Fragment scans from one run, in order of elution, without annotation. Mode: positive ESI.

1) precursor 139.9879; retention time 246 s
{57.9349, 339}  {58.0290, 49}  {91.0615, 150}  {116.9720, 999}

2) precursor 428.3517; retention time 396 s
{69.0700, 593}  {74.9997, 636}  {81.0283, 697}  {105.0701, 999}  {119.0009, 532}  {216.2676, 578}  {250.2514, 710}  {256.1695, 929}

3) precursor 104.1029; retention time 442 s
{58.0653, 982}  {60.0810, 999}  {69.9494, 181}

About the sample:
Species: Mus musculus
Instrument: Q Exactive
Preparation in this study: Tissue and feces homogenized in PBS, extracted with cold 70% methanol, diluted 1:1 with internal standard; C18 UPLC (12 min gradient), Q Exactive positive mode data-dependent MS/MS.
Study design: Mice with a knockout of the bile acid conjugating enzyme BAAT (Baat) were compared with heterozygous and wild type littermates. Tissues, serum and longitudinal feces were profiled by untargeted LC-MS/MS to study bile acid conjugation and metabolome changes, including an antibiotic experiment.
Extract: 70% methanol
Material: liver
Genotype: wild type
Data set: BAAT knockout mouse metabolome
